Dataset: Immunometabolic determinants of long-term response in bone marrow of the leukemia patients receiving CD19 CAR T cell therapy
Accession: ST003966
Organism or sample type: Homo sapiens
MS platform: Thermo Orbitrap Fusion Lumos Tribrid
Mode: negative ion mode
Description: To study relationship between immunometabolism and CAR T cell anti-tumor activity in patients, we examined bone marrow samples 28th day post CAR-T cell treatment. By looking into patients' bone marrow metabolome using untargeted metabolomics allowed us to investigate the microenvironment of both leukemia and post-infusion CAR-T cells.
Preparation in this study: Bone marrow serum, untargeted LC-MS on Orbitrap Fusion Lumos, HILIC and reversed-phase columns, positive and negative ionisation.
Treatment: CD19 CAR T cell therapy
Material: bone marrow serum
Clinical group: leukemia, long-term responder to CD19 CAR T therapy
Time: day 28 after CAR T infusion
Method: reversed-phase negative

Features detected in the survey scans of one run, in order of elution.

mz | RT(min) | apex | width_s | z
320.998 | 1.81 | 2.2e5 | 5 | -
304.017 | 1.81 | 2.0e5 | 3 | -
243.914 | 1.81 | 2.0e5 | 5 | -
119.032 | 1.82 | 3.8e5 | 3 | -
240.994 | 1.82 | 3.3e5 | 6 | -
226.982 | 1.82 | 2.9e5 | 4 | -
227.981 | 1.82 | 2.7e5 | 7 | -
117.019 | 1.83 | 1.3e6 | 4 | 1
189.032 | 1.83 | 6.2e5 | 7 | -
261.053 | 1.83 | 3.1e5 | 3 | -
204.997 | 1.83 | 2.9e5 | 7 | -
211.014 | 1.84 | 4.0e5 | 4 | -
314.067 | 1.84 | 2.9e5 | 5 | 1
162.839 | 1.87 | 8.1e5 | 14 | 1
284.025 | 1.87 | 6.8e5 | 3 | 1
173.009 | 1.87 | 2.7e5 | 6 | -
255.822 | 1.89 | 1.1e6 | 12 | -
257.819 | 1.89 | 1.1e6 | 12 | -
160.842 | 1.89 | 8.7e5 | 14 | -
157.863 | 1.89 | 4.4e5 | 13 | -
259.816 | 1.89 | 4.0e5 | 12 | -
100.934 | 1.89 | 2.4e5 | 64 | -
132.918 | 1.89 | 2.1e5 | 14 | -
190.905 | 1.90 | 3.1e5 | 13 | -
159.860 | 1.90 | 2.7e5 | 50 | -
125.873 | 1.91 | 5.1e5 | 5 | -
209.834 | 1.92 | 4.7e5 | 10 | -
188.908 | 1.93 | 7.8e5 | 13 | -
127.870 | 1.93 | 3.4e5 | 11 | -
227.895 | 1.93 | 2.2e5 | 12 | -
160.913 | 1.93 | 2.2e5 | 13 | -
219.846 | 1.94 | 5.7e5 | 12 | -
207.837 | 1.95 | 1.4e6 | 10 | 1
215.869 | 1.95 | 8.1e5 | 10 | -
225.897 | 1.95 | 6.6e5 | 12 | -
217.866 | 1.95 | 5.4e5 | 10 | -
315.864 | 1.95 | 2.9e5 | 13 | 1
135.902 | 1.95 | 2.6e5 | 87 | -
265.851 | 1.95 | 2.1e5 | 11 | -
144.924 | 1.97 | 2.0e5 | 92 | -
221.843 | 1.98 | 3.8e5 | 12 | -
130.051 | 2.00 | 7.1e5 | 4 | 1
260.023 | 2.01 | 7.2e5 | 6 | 1
224.079 | 2.02 | 9.6e5 | 4 | 1
227.905 | 2.02 | 8.3e5 | 3 | -
247.963 | 2.02 | 6.4e5 | 3 | -
229.902 | 2.02 | 5.5e5 | 4 | -
210.973 | 2.02 | 4.8e5 | 3 | -
171.028 | 2.02 | 3.6e5 | 4 | -
185.963 | 2.02 | 3.0e5 | 4 | -
237.934 | 2.02 | 3.0e5 | 3 | -
162.894 | 2.02 | 2.2e5 | 225 | -
296.062 | 2.04 | 2.0e5 | 4 | -
258.026 | 2.07 | 6.3e5 | 5 | -
256.031 | 2.07 | 6.3e5 | 5 | -
369.115 | 2.07 | 5.7e5 | 3 | 1
273.997 | 2.07 | 5.6e5 | 5 | 1
289.982 | 2.07 | 5.3e5 | 5 | 1
276.017 | 2.07 | 5.2e5 | 5 | 1
238.020 | 2.07 | 4.9e5 | 5 | -
283.029 | 2.07 | 4.7e5 | 4 | -
360.099 | 2.07 | 4.7e5 | 3 | 1
282.030 | 2.07 | 4.6e5 | 5 | -
352.013 | 2.07 | 4.1e5 | 5 | 1
334.008 | 2.07 | 4.0e5 | 5 | 1
130.087 | 2.07 | 3.9e5 | 4 | -
406.105 | 2.07 | 3.5e5 | 3 | 1
275.010 | 2.07 | 3.2e5 | 5 | -
412.061 | 2.07 | 2.7e5 | 4 | 1
123.946 | 2.07 | 2.4e5 | 6 | -
231.020 | 2.07 | 2.1e5 | 3 | -
379.051 | 2.07 | 2.1e5 | 5 | 1
215.033 | 2.07 | 1.9e5 | 6 | 1
363.107 | 2.07 | 1.9e5 | 3 | -
115.921 | 2.12 | 3.4e5 | 65 | -
282.084 | 2.13 | 2.6e5 | 5 | 1
227.895 | 2.14 | 2.3e5 | 102 | -
215.869 | 2.15 | 7.7e5 | 98 | -
229.874 | 2.15 | 2.4e5 | 119 | -
221.843 | 2.15 | 3.2e5 | 110 | -
265.851 | 2.15 | 2.2e5 | 106 | -
217.866 | 2.16 | 5.0e5 | 78 | -
219.846 | 2.16 | 4.8e5 | 102 | -
259.816 | 2.16 | 2.4e5 | 57 | -
352.854 | 2.18 | 2.1e5 | 114 | -
195.811 | 2.19 | 1.4e6 | 18 | 1
205.840 | 2.19 | 1.1e6 | 29 | -
207.837 | 2.19 | 1.1e6 | 29 | -
255.822 | 2.19 | 6.7e5 | 55 | -
257.819 | 2.19 | 6.4e5 | 55 | -
204.893 | 2.19 | 4.0e5 | 30 | -
209.834 | 2.19 | 3.5e5 | 29 | -
161.046 | 2.23 | 2.3e5 | 125 | -
267.074 | 2.26 | 5.3e5 | 4 | 1
210.973 | 2.26 | 4.3e5 | 4 | -
227.905 | 2.26 | 4.1e5 | 4 | -
247.963 | 2.26 | 3.6e5 | 4 | -
229.902 | 2.26 | 2.4e5 | 4 | -
171.028 | 2.26 | 2.3e5 | 4 | -
233.931 | 2.28 | 1.9e5 | 137 | -
145.931 | 2.36 | 7.2e5 | 235 | -
207.931 | 2.37 | 8.0e5 | 123 | -
239.903 | 2.37 | 4.7e5 | 120 | -
284.973 | 2.60 | 2.4e5 | 6 | -
247.963 | 2.60 | 2.3e5 | 5 | -
227.905 | 2.60 | 2.2e5 | 5 | -
210.973 | 2.61 | 6.8e5 | 5 | -
171.028 | 2.61 | 4.6e5 | 5 | 1
103.040 | 2.61 | 2.4e5 | 6 | -
196.957 | 2.94 | 2.0e5 | 122 | -
315.864 | 2.95 | 4.4e5 | 119 | -
190.929 | 3.16 | 4.6e5 | 123 | -
144.942 | 3.21 | 3.0e5 | 218 | -
131.035 | 3.28 | 2.7e5 | 8 | -
248.919 | 3.39 | 6.9e5 | 122 | -
352.875 | 3.39 | 2.0e5 | 121 | -
256.955 | 3.47 | 2.6e5 | 116 | -
114.952 | 3.48 | 8.4e5 | 104 | -
146.939 | 3.52 | 4.0e5 | 123 | -
416.179 | 3.59 | 2.3e5 | 6 | 1
361.016 | 3.65 | 2.1e5 | 6 | 1
328.895 | 3.67 | 2.1e5 | 121 | -
178.978 | 3.68 | 4.3e5 | 219 | -
278.874 | 3.73 | 3.8e5 | 120 | -
334.912 | 3.82 | 2.6e5 | 120 | -
202.913 | 3.83 | 4.3e5 | 121 | -
365.136 | 3.85 | 1.9e5 | 6 | 1
268.978 | 4.02 | 2.9e5 | 10 | 1
183.028 | 4.04 | 1.9e5 | 11 | -
224.989 | 4.11 | 3.1e5 | 6 | -
261.978 | 4.12 | 1.9e5 | 8 | -
185.043 | 4.15 | 3.1e5 | 7 | -
345.065 | 4.15 | 2.5e5 | 5 | 1
344.062 | 4.15 | 2.2e5 | 5 | -
165.075 | 4.16 | 1.3e6 | 8 | -
232.059 | 4.16 | 4.3e5 | 9 | -
320.015 | 4.16 | 3.5e5 | 9 | 1
367.992 | 4.16 | 3.1e5 | 10 | -
311.006 | 4.16 | 3.0e5 | 10 | -
316.015 | 4.16 | 2.7e5 | 9 | -
321.010 | 4.16 | 2.1e5 | 8 | -
308.995 | 4.16 | 1.9e5 | 10 | -
293.014 | 4.16 | 4.7e5 | 9 | -
292.011 | 4.16 | 4.0e5 | 9 | -
506.074 | 4.16 | 2.3e5 | 6 | -
438.087 | 4.17 | 1.0e6 | 5 | -
439.090 | 4.17 | 6.5e5 | 6 | 1
429.072 | 4.17 | 4.8e5 | 5 | -
430.077 | 4.17 | 4.2e5 | 6 | -
272.004 | 4.17 | 3.2e5 | 9 | -
290.015 | 4.17 | 3.2e5 | 9 | -
475.077 | 4.17 | 2.7e5 | 5 | -
431.081 | 4.17 | 2.1e5 | 5 | 1
446.124 | 4.17 | 2.0e5 | 5 | -
164.072 | 4.18 | 1.2e6 | 8 | -
233.063 | 4.18 | 5.0e5 | 9 | 1
437.084 | 4.18 | 4.4e5 | 6 | -
368.995 | 4.18 | 3.5e5 | 10 | 1
291.018 | 4.18 | 3.4e5 | 9 | 1
273.008 | 4.18 | 3.2e5 | 9 | 1
317.017 | 4.18 | 3.0e5 | 9 | -
295.033 | 4.18 | 3.0e5 | 9 | 1
294.030 | 4.18 | 2.7e5 | 9 | -
310.001 | 4.18 | 2.6e5 | 9 | -
387.001 | 4.18 | 2.5e5 | 11 | 1
385.998 | 4.18 | 2.3e5 | 11 | -
121.044 | 4.22 | 3.1e5 | 88 | -
180.974 | 4.28 | 4.6e5 | 232 | -
215.869 | 4.78 | 4.0e5 | 82 | -
248.919 | 4.83 | 8.0e5 | 90 | -
199.936 | 4.83 | 6.4e5 | 93 | -
197.808 | 4.83 | 5.3e5 | 37 | -
205.840 | 4.83 | 5.0e5 | 56 | -
207.837 | 4.83 | 5.0e5 | 54 | -
278.874 | 4.83 | 4.4e5 | 84 | -
315.864 | 4.83 | 3.8e5 | 85 | -
217.866 | 4.83 | 2.4e5 | 82 | -
196.957 | 4.83 | 1.9e5 | 85 | -
195.811 | 4.84 | 4.1e5 | 37 | -
199.805 | 4.84 | 2.4e5 | 41 | -
125.873 | 4.84 | 2.0e5 | 76 | -
196.941 | 4.95 | 1.1e6 | 93 | -
352.875 | 4.95 | 2.8e5 | 87 | 1
154.947 | 4.96 | 3.7e5 | 92 | -
142.947 | 4.99 | 5.7e5 | 93 | -
171.941 | 4.99 | 2.5e5 | 92 | -
116.947 | 4.99 | 2.4e5 | 232 | -
197.940 | 5.00 | 9.8e5 | 93 | -
114.952 | 5.00 | 9.5e5 | 129 | -
190.905 | 5.03 | 2.4e5 | 89 | -
225.897 | 5.07 | 3.6e5 | 85 | -
266.924 | 5.09 | 2.1e5 | 89 | -
587.126 | 5.13 | 4.8e5 | 2 | 1
571.131 | 5.15 | 2.4e5 | 2 | -
372.098 | 5.16 | 6.3e5 | 3 | 1
293.115 | 5.18 | 3.8e5 | 3 | 1
1145.482 | 5.18 | 3.1e5 | 2 | 2
200.933 | 5.18 | 7.4e5 | 94 | -
188.908 | 5.18 | 6.2e5 | 89 | -
121.044 | 5.19 | 3.2e5 | 33 | -
